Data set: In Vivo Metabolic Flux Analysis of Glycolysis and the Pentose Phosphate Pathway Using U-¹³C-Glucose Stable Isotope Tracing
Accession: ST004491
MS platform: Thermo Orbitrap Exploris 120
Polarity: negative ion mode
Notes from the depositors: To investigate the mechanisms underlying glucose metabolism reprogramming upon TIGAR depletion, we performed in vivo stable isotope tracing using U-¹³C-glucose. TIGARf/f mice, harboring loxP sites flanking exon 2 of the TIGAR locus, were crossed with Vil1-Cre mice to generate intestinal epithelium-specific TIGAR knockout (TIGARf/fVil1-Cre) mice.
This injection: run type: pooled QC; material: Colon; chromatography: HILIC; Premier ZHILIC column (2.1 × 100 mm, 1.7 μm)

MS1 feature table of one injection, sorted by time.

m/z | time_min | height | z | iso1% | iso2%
112.0517 | 6.71 | 3.0e5 | - | - | -
89.0244 | 6.72 | 4.2e5 | - | - | -
134.8947 | 6.72 | 3.4e5 | - | - | -
96.9696 | 6.72 | 3.1e5 | - | - | -
147.0299 | 6.72 | 2.5e5 | - | - | -
179.0561 | 6.72 | 2.1e5 | - | - | -
154.9474 | 6.72 | 1.4e6 | - | - | -
178.9837 | 6.73 | 2.0e5 | - | - | -
178.0721 | 6.74 | 2.0e5 | - | - | -
172.9579 | 6.74 | 9.3e5 | - | - | -
112.0517 | 6.74 | 3.2e5 | 1 | 7 | -
166.9837 | 6.75 | 3.8e5 | - | - | -
78.9591 | 6.75 | 2.4e5 | - | - | -
141.0169 | 6.75 | 4.5e5 | - | - | -
313.1858 | 6.75 | 2.7e5 | 1 | 19 | -
147.0299 | 6.75 | 2.4e5 | - | - | -
227.1013 | 6.76 | 5.5e5 | - | - | -
195.9058 | 6.77 | 7.9e5 | - | - | -
166.9837 | 6.78 | 3.7e5 | - | - | -
78.9590 | 6.78 | 3.0e5 | - | - | -
112.0517 | 6.79 | 3.2e5 | - | - | -
89.0244 | 6.80 | 4.0e5 | - | - | -
87.0087 | 6.80 | 3.5e5 | - | - | -
192.9114 | 6.80 | 3.1e5 | - | - | -
117.9287 | 6.80 | 3.6e5 | - | - | -
173.0091 | 6.80 | 3.6e5 | - | - | -
195.9058 | 6.81 | 8.5e5 | - | - | -
402.0109 | 6.81 | 3.5e5 | 1 | 15 | -
541.9152 | 6.81 | 3.0e5 | - | - | -
503.9593 | 6.81 | 1.0e6 | - | - | -
519.9333 | 6.81 | 4.8e5 | - | - | -
78.9590 | 6.82 | 3.6e5 | - | - | -
525.9412 | 6.82 | 3.1e5 | - | - | -
134.0472 | 6.82 | 2.1e5 | - | - | -
85.0043 | 6.83 | 2.8e5 | - | - | -
173.0092 | 6.84 | 2.9e5 | - | - | -
111.0088 | 6.84 | 1.4e6 | - | - | -
192.9114 | 6.85 | 3.4e5 | - | - | -
176.8953 | 6.85 | 2.7e5 | - | - | -
217.0030 | 6.86 | 8.3e5 | - | - | -
422.0876 | 6.86 | 3.7e5 | 1 | 20 | -
89.0244 | 6.86 | 3.9e5 | - | - | -
117.9287 | 6.86 | 3.5e5 | - | - | -
159.8939 | 6.86 | 2.5e5 | - | - | -
192.9114 | 6.87 | 3.4e5 | - | - | -
134.8947 | 6.87 | 3.4e5 | - | - | -
141.0170 | 6.87 | 5.1e5 | - | - | -
166.9837 | 6.87 | 3.4e5 | - | - | -
164.8955 | 6.89 | 2.3e5 | - | - | -
158.8931 | 6.89 | 2.2e5 | - | - | -
239.8715 | 6.90 | 6.3e5 | - | - | -
159.8939 | 6.90 | 3.6e5 | - | - | -
238.8701 | 6.90 | 1.2e6 | 1 | 1 | -
236.8705 | 6.90 | 6.3e5 | - | - | -
160.8927 | 6.90 | 3.7e5 | - | - | -
156.8948 | 6.90 | 3.4e5 | - | - | -
161.8940 | 6.90 | 2.4e5 | - | - | -
240.8708 | 6.90 | 1.6e6 | - | - | -
237.8712 | 6.90 | 1.1e6 | - | - | -
234.8722 | 6.90 | 9.8e5 | - | - | -
141.0169 | 6.90 | 5.9e5 | - | - | -
162.8934 | 6.90 | 5.3e5 | - | - | -
134.8947 | 6.90 | 3.1e5 | - | - | -
242.8728 | 6.91 | 6.6e5 | - | - | -
112.0517 | 6.91 | 3.0e5 | 1 | 6 | -
272.8832 | 6.92 | 1.3e6 | - | - | -
89.0244 | 6.92 | 3.2e5 | - | - | -
158.8931 | 6.92 | 2.0e5 | - | - | -
195.9058 | 6.92 | 9.5e5 | - | - | -
192.9114 | 6.92 | 3.2e5 | - | - | -
350.8605 | 6.92 | 2.0e5 | 1 | 28 | -
141.0169 | 6.94 | 6.7e5 | - | - | -
160.8927 | 6.94 | 2.8e5 | - | - | -
178.9837 | 6.94 | 2.1e5 | - | - | -
166.9837 | 6.95 | 3.2e5 | - | - | -
201.0255 | 6.95 | 2.3e5 | - | - | -
115.0037 | 6.95 | 7.8e5 | - | - | -
273.8831 | 6.96 | 3.0e5 | - | - | -
141.0170 | 6.96 | 7.1e5 | - | - | -
112.0517 | 6.97 | 2.8e5 | - | - | -
192.9114 | 6.98 | 2.9e5 | - | - | -
232.9247 | 7.00 | 5.9e5 | - | - | -
85.0043 | 7.00 | 3.0e5 | - | - | -
134.8947 | 7.00 | 2.7e5 | - | - | -
112.0517 | 7.00 | 2.6e5 | - | - | -
192.9114 | 7.01 | 3.0e5 | - | - | -
217.0030 | 7.01 | 9.3e5 | - | - | -
141.0170 | 7.01 | 7.9e5 | - | - | -
195.9058 | 7.02 | 8.7e5 | - | - | -
112.0517 | 7.02 | 2.9e5 | - | - | -
201.0255 | 7.03 | 2.0e5 | - | - | -
178.9837 | 7.04 | 2.4e5 | - | - | -
154.9474 | 7.04 | 1.5e6 | - | - | -
117.9287 | 7.05 | 4.0e5 | - | - | -
195.9058 | 7.05 | 8.0e5 | - | - | -
112.0517 | 7.06 | 3.0e5 | 1 | 6 | -
96.9696 | 7.07 | 2.4e5 | - | - | -
195.9058 | 7.07 | 8.5e5 | - | - | -
145.0983 | 7.08 | 2.5e5 | - | - | -
192.9114 | 7.09 | 2.9e5 | - | - | -
112.0517 | 7.09 | 2.6e5 | - | - | -
172.9579 | 7.09 | 1.0e6 | - | - | -
166.9837 | 7.10 | 3.5e5 | - | - | -
191.0197 | 7.11 | 1.0e6 | - | - | -
192.9114 | 7.11 | 3.1e5 | - | - | -
176.8953 | 7.11 | 2.4e5 | - | - | -
89.0244 | 7.14 | 3.4e5 | - | - | -
78.9590 | 7.15 | 3.2e5 | - | - | -
112.0517 | 7.15 | 2.8e5 | - | - | -
166.9837 | 7.16 | 3.4e5 | - | - | -
117.9287 | 7.17 | 4.0e5 | - | - | -
192.9114 | 7.17 | 3.6e5 | - | - | -
78.9590 | 7.17 | 3.4e5 | - | - | -
96.9696 | 7.18 | 2.5e5 | - | - | -
168.9894 | 7.18 | 2.8e5 | - | - | -
134.8947 | 7.18 | 2.9e5 | - | - | -
176.8953 | 7.18 | 2.8e5 | - | - | -
89.0244 | 7.19 | 3.4e5 | - | - | -
134.8947 | 7.21 | 2.7e5 | - | - | -
141.0169 | 7.21 | 6.5e5 | - | - | -
176.8953 | 7.21 | 3.2e5 | - | - | -
166.9837 | 7.22 | 3.3e5 | - | - | -
117.9287 | 7.22 | 4.6e5 | - | - | -
78.9590 | 7.22 | 4.4e5 | - | - | -
112.0517 | 7.22 | 2.8e5 | - | - | -
134.8947 | 7.22 | 2.7e5 | - | - | -
111.0088 | 7.23 | 1.2e6 | - | - | -
177.9031 | 7.23 | 2.4e5 | - | - | -
195.9058 | 7.24 | 1.2e6 | - | - | -
115.0037 | 7.24 | 8.5e5 | - | - | -
134.8947 | 7.25 | 3.0e5 | - | - | -
78.9590 | 7.25 | 4.3e5 | - | - | -
96.9696 | 7.26 | 2.7e5 | - | - | -
543.9654 | 7.27 | 1.4e6 | - | - | -
78.9590 | 7.27 | 5.3e5 | - | - | -
192.0231 | 7.27 | 2.2e5 | - | - | -
111.0088 | 7.27 | 1.3e6 | - | - | -
577.9033 | 7.27 | 2.1e5 | - | - | -
141.0170 | 7.27 | 6.3e5 | - | - | -
117.9287 | 7.28 | 4.6e5 | - | - | -
176.8953 | 7.28 | 3.3e5 | - | - | -
173.0091 | 7.28 | 2.5e5 | 1 | 8 | -
129.0194 | 7.28 | 2.2e5 | - | - | -
89.0244 | 7.28 | 3.1e5 | - | - | -
442.0171 | 7.29 | 6.8e5 | - | - | -
522.9874 | 7.29 | 5.3e5 | - | - | -
559.9403 | 7.29 | 7.0e5 | - | - | -
565.9473 | 7.29 | 5.3e5 | - | - | -
114.9341 | 7.29 | 2.5e5 | - | - | -
141.0169 | 7.30 | 5.8e5 | - | - | -
168.9894 | 7.30 | 2.8e5 | - | - | -
581.9227 | 7.31 | 5.0e5 | 1 | 12 | -
195.9058 | 7.31 | 1.2e6 | - | - | -
115.0037 | 7.31 | 8.0e5 | - | - | -
117.9287 | 7.31 | 4.5e5 | - | - | -
192.9114 | 7.31 | 4.3e5 | - | - | -
236.9528 | 7.31 | 2.4e5 | - | - | -
112.0517 | 7.32 | 2.8e5 | - | - | -
115.0037 | 7.33 | 7.2e5 | - | - | -
96.9696 | 7.33 | 3.1e5 | - | - | -
603.9034 | 7.33 | 2.1e5 | - | - | -
265.1479 | 7.33 | 3.3e5 | - | - | -
78.9590 | 7.35 | 4.6e5 | - | - | -
89.0244 | 7.35 | 3.0e5 | - | - | -
177.9031 | 7.35 | 2.1e5 | - | - | -
241.0024 | 7.35 | 2.9e5 | - | - | -
85.0043 | 7.35 | 2.4e5 | - | - | -
141.0170 | 7.36 | 6.6e5 | - | - | -
191.0197 | 7.38 | 1.4e6 | - | - | -
172.9579 | 7.38 | 8.1e5 | - | - | -
176.8953 | 7.38 | 2.7e5 | - | - | -
117.9287 | 7.39 | 4.2e5 | - | - | -
112.0516 | 7.39 | 2.8e5 | - | - | -
195.9058 | 7.40 | 1.0e6 | - | - | -
172.9579 | 7.40 | 8.9e5 | - | - | -
114.9341 | 7.40 | 2.0e5 | - | - | -
141.0169 | 7.42 | 7.3e5 | - | - | -
166.9837 | 7.43 | 2.9e5 | - | - | -
117.9287 | 7.43 | 4.0e5 | 1 | 11 | -
134.8947 | 7.44 | 2.4e5 | - | - | -
172.9579 | 7.46 | 9.1e5 | - | - | -
141.0169 | 7.46 | 7.3e5 | - | - | -
117.9287 | 7.46 | 3.9e5 | - | - | -
192.9114 | 7.47 | 2.8e5 | - | - | -
111.0088 | 7.47 | 2.7e5 | - | - | -
195.9058 | 7.47 | 7.7e5 | - | - | -
112.0517 | 7.49 | 2.7e5 | - | - | -
176.8953 | 7.49 | 2.1e5 | - | - | -
96.9696 | 7.49 | 2.1e5 | - | - | -
195.9058 | 7.50 | 7.6e5 | - | - | -
172.9579 | 7.50 | 9.8e5 | - | - | -
191.0198 | 7.50 | 5.3e5 | - | - | -
232.9247 | 7.50 | 5.1e5 | - | - | -
115.0037 | 7.50 | 4.0e5 | - | - | -
178.9837 | 7.51 | 2.5e5 | - | - | -
134.8947 | 7.53 | 2.1e5 | - | - | -
166.9838 | 7.53 | 3.0e5 | - | - | -
78.9590 | 7.54 | 2.4e5 | - | - | -
96.9696 | 7.54 | 2.2e5 | - | - | -
196.9943 | 7.56 | 5.0e5 | - | - | -
96.9696 | 7.56 | 2.1e5 | - | - | -
195.9058 | 7.57 | 6.5e5 | - | - | -
115.0037 | 7.57 | 3.3e5 | - | - | -
172.9579 | 7.58 | 9.5e5 | - | - | -
191.0197 | 7.59 | 3.6e5 | - | - | -
112.0517 | 7.59 | 2.6e5 | - | - | -
172.9579 | 7.60 | 9.8e5 | - | - | -
166.9837 | 7.61 | 2.6e5 | - | - | -
192.9114 | 7.61 | 2.2e5 | - | - | -
89.0244 | 7.62 | 2.4e5 | - | - | -
112.0517 | 7.63 | 2.6e5 | - | - | -
117.9287 | 7.63 | 3.5e5 | - | - | -
133.0143 | 7.64 | 8.0e5 | - | - | -
196.9943 | 7.64 | 5.2e5 | - | - | -
96.9696 | 7.65 | 2.0e5 | - | - | -
89.0244 | 7.66 | 2.3e5 | - | - | -
117.9287 | 7.68 | 3.4e5 | - | - | -
115.0037 | 7.68 | 2.8e5 | - | - | -
166.9837 | 7.68 | 2.7e5 | - | - | -
217.0030 | 7.69 | 8.9e5 | - | - | -
89.0244 | 7.69 | 2.5e5 | - | - | -
192.9114 | 7.69 | 2.2e5 | - | - | -
141.0170 | 7.69 | 9.2e5 | - | - | -
195.9058 | 7.69 | 6.0e5 | - | - | -
117.9287 | 7.72 | 3.7e5 | - | - | -
195.9058 | 7.72 | 5.8e5 | - | - | -
85.0043 | 7.72 | 2.5e5 | - | - | -
89.0244 | 7.74 | 2.5e5 | - | - | -
117.9287 | 7.75 | 3.4e5 | - | - | -
376.9446 | 7.75 | 2.9e5 | - | - | -
192.9114 | 7.75 | 2.1e5 | - | - | -
96.9696 | 7.75 | 2.0e5 | - | - | -
338.9887 | 7.75 | 1.1e6 | 1 | 8 | 3
133.0143 | 7.76 | 6.9e5 | - | - | -
360.9707 | 7.76 | 4.9e5 | - | - | -
117.9287 | 7.76 | 3.6e5 | - | - | -
115.0037 | 7.76 | 2.6e5 | - | - | -
112.0517 | 7.77 | 2.5e5 | - | - | -
192.9114 | 7.77 | 2.0e5 | - | - | -
133.0143 | 7.79 | 6.1e5 | - | - | -
195.9058 | 7.79 | 5.6e5 | - | - | -
134.8947 | 7.81 | 2.1e5 | - | - | -
166.9837 | 7.82 | 2.4e5 | - | - | -
117.9287 | 7.82 | 3.4e5 | - | - | -
89.0244 | 7.82 | 2.4e5 | - | - | -
166.9837 | 7.85 | 2.3e5 | - | - | -
115.0037 | 7.85 | 2.2e5 | - | - | -
172.9579 | 7.87 | 8.9e5 | - | - | -
133.0143 | 7.87 | 5.3e5 | - | - | -
117.9287 | 7.87 | 3.2e5 | - | - | -
117.9287 | 7.89 | 3.3e5 | - | - | -
195.9058 | 7.90 | 4.8e5 | - | - | -
133.0143 | 7.90 | 4.6e5 | - | - | -
172.9579 | 7.92 | 9.1e5 | - | - | -
112.0517 | 7.93 | 2.7e5 | - | - | -
166.9837 | 7.93 | 2.1e5 | - | - | -
89.0244 | 7.93 | 2.1e5 | - | - | -
133.0143 | 7.94 | 4.5e5 | - | - | -
89.0244 | 7.96 | 2.1e5 | - | - | -
172.9579 | 7.97 | 9.1e5 | - | - | -
133.0143 | 7.97 | 4.3e5 | - | - | -
116.9725 | 7.97 | 2.2e5 | - | - | -
195.9058 | 7.98 | 4.2e5 | - | - | -
166.9837 | 8.00 | 2.2e5 | - | - | -
112.0517 | 8.02 | 2.5e5 | - | - | -
133.0143 | 8.02 | 3.7e5 | - | - | -
89.0244 | 8.02 | 2.1e5 | - | - | -
112.0516 | 8.04 | 2.6e5 | - | - | -
141.0170 | 8.04 | 8.9e5 | - | - | -
85.0043 | 8.05 | 2.7e5 | - | - | -
89.0244 | 8.05 | 2.1e5 | - | - | -
112.0517 | 8.07 | 2.6e5 | - | - | -
172.9579 | 8.07 | 9.0e5 | - | - | -
117.9287 | 8.07 | 3.0e5 | - | - | -
89.0244 | 8.08 | 2.0e5 | - | - | -
168.9893 | 8.09 | 2.9e5 | - | - | -
133.0143 | 8.10 | 3.3e5 | - | - | -
117.9287 | 8.11 | 3.0e5 | - | - | -
112.0517 | 8.15 | 2.5e5 | - | - | -
117.9287 | 8.16 | 3.0e5 | - | - | -
116.9725 | 8.16 | 2.5e5 | - | - | -
217.0030 | 8.16 | 8.1e5 | - | - | -
85.0043 | 8.18 | 2.6e5 | - | - | -
117.9287 | 8.22 | 2.8e5 | - | - | -
117.9287 | 8.25 | 2.9e5 | - | - | -
168.9894 | 8.25 | 3.2e5 | - | - | -
112.0517 | 8.25 | 2.5e5 | - | - | -
196.9943 | 8.26 | 4.9e5 | - | - | -
141.0170 | 8.26 | 8.3e5 | - | - | -
85.0043 | 8.30 | 2.5e5 | - | - | -
117.9287 | 8.30 | 3.0e5 | - | - | -
172.9579 | 8.31 | 8.5e5 | - | - | -
196.9943 | 8.33 | 4.7e5 | - | - | -
168.9894 | 8.33 | 3.4e5 | - | - | -
141.0170 | 8.35 | 7.9e5 | - | - | -
168.9896 | 8.35 | 3.4e5 | - | - | -
217.0030 | 8.36 | 7.5e5 | - | - | -
85.0043 | 8.37 | 2.7e5 | - | - | -
116.9725 | 8.40 | 2.5e5 | - | - | -
217.0030 | 8.40 | 6.9e5 | - | - | -
117.9287 | 8.42 | 2.9e5 | - | - | -
146.9660 | 8.44 | 4.0e5 | - | - | -
116.9725 | 8.44 | 2.5e5 | - | - | -
172.9579 | 8.46 | 7.9e5 | - | - | -
196.9943 | 8.46 | 4.4e5 | - | - | -
217.0030 | 8.48 | 6.1e5 | - | - | -
117.9287 | 8.48 | 3.1e5 | - | - | -
112.0517 | 8.48 | 2.4e5 | - | - | -
196.9943 | 8.51 | 4.7e5 | - | - | -
172.9579 | 8.52 | 8.0e5 | - | - | -
178.9837 | 8.52 | 2.2e5 | - | - | -
85.0043 | 8.53 | 2.6e5 | - | - | -
116.9725 | 8.53 | 2.3e5 | - | - | -
217.0030 | 8.53 | 6.0e5 | - | - | -
112.0517 | 8.54 | 2.5e5 | - | - | -
117.9287 | 8.55 | 2.8e5 | - | - | -
116.9725 | 8.58 | 2.3e5 | - | - | -
168.9894 | 8.58 | 3.6e5 | - | - | -
119.9470 | 8.58 | 2.0e5 | - | - | -
117.9287 | 8.59 | 2.7e5 | - | - | -
168.9894 | 8.60 | 3.7e5 | - | - | -
116.9725 | 8.61 | 2.1e5 | - | - | -
117.9287 | 8.62 | 2.8e5 | - | - | -
117.9287 | 8.65 | 2.9e5 | - | - | -
85.0043 | 8.67 | 2.9e5 | - | - | -
117.9287 | 8.68 | 3.0e5 | - | - | -
112.0517 | 8.69 | 2.5e5 | - | - | -
172.9579 | 8.70 | 7.9e5 | - | - | -
168.9894 | 8.70 | 3.8e5 | - | - | -
116.9725 | 8.72 | 2.1e5 | - | - | -
146.9660 | 8.76 | 4.8e5 | - | - | -
112.0517 | 8.76 | 2.5e5 | - | - | -
141.0170 | 8.77 | 5.6e5 | - | - | -
168.9894 | 8.77 | 4.3e5 | - | - | -
117.9287 | 8.77 | 2.9e5 | - | - | -
119.9470 | 8.79 | 2.1e5 | - | - | -
112.0517 | 8.81 | 2.5e5 | - | - | -
117.9287 | 8.81 | 3.0e5 | - | - | -
85.0043 | 8.81 | 2.2e5 | - | - | -
119.9470 | 8.82 | 2.3e5 | - | - | -
172.9579 | 8.85 | 7.6e5 | - | - | -
85.0043 | 8.85 | 3.4e5 | - | - | -
146.9660 | 8.86 | 4.9e5 | - | - | -
168.9894 | 8.87 | 4.5e5 | - | - | -
194.9058 | 8.88 | 1.3e6 | - | - | -
154.9474 | 8.88 | 1.0e6 | - | - | -
85.0043 | 8.88 | 3.1e5 | - | - | -
146.9660 | 8.90 | 5.5e5 | - | - | -
112.0517 | 8.90 | 2.8e5 | - | - | -
172.9579 | 8.90 | 7.7e5 | - | - | -
141.0170 | 8.95 | 4.8e5 | - | - | -
85.0043 | 8.95 | 2.4e5 | - | - | -
168.9894 | 8.96 | 4.8e5 | - | - | -
117.9287 | 8.98 | 2.8e5 | - | - | -
119.9470 | 8.99 | 2.4e5 | - | - | -
85.0043 | 9.00 | 2.4e5 | - | - | -
73.0295 | 9.00 | 2.0e5 | - | - | -
172.9579 | 9.02 | 7.2e5 | - | - | -
141.0170 | 9.02 | 4.9e5 | - | - | -
172.9579 | 9.04 | 7.1e5 | - | - | -
168.9894 | 9.04 | 4.7e5 | - | - | -
117.9287 | 9.04 | 2.9e5 | - | - | -
85.0043 | 9.05 | 3.0e5 | - | - | -
146.9660 | 9.07 | 5.6e5 | - | - | -
168.9894 | 9.07 | 4.9e5 | - | - | -
73.0295 | 9.07 | 2.1e5 | - | - | -
112.0517 | 9.08 | 2.5e5 | - | - | -
168.9894 | 9.08 | 5.0e5 | - | - | -
146.9660 | 9.10 | 5.6e5 | - | - | -
178.9837 | 9.12 | 2.0e5 | - | - | -
73.0295 | 9.13 | 2.1e5 | - | - | -
172.9579 | 9.13 | 7.2e5 | - | - | -
85.0043 | 9.13 | 3.3e5 | - | - | -
270.1347 | 9.14 | 2.0e5 | - | - | -
146.9660 | 9.16 | 5.5e5 | - | - | -
168.9894 | 9.16 | 5.0e5 | - | - | -
384.9715 | 9.16 | 3.9e5 | - | - | -
73.0295 | 9.16 | 2.0e5 | - | - | -
119.9470 | 9.17 | 2.3e5 | - | - | -
85.0043 | 9.18 | 3.0e5 | - | - | -
168.9894 | 9.18 | 4.8e5 | - | - | -
172.9579 | 9.18 | 7.3e5 | - | - | -
73.0295 | 9.18 | 2.0e5 | - | - | -
146.9660 | 9.19 | 5.9e5 | - | - | -
154.9474 | 9.20 | 9.7e5 | - | - | -
85.0043 | 9.20 | 2.4e5 | - | - | -
94.9806 | 9.20 | 2.3e5 | - | - | -
281.2486 | 9.21 | 3.0e5 | - | - | -
119.9470 | 9.21 | 2.6e5 | - | - | -
73.0295 | 9.21 | 2.1e5 | - | - | -
146.9660 | 9.22 | 5.6e5 | - | - | -
85.0043 | 9.22 | 2.9e5 | - | - | -
196.9943 | 9.23 | 4.4e5 | - | - | -
119.9470 | 9.24 | 2.5e5 | - | - | -
178.9837 | 9.24 | 2.1e5 | 1 | 4 | -
73.0295 | 9.24 | 2.0e5 | - | - | -
168.9894 | 9.25 | 4.7e5 | - | - | -
85.0043 | 9.25 | 3.2e5 | - | - | -
223.0284 | 9.26 | 3.2e5 | - | - | -
146.9660 | 9.27 | 5.7e5 | - | - | -
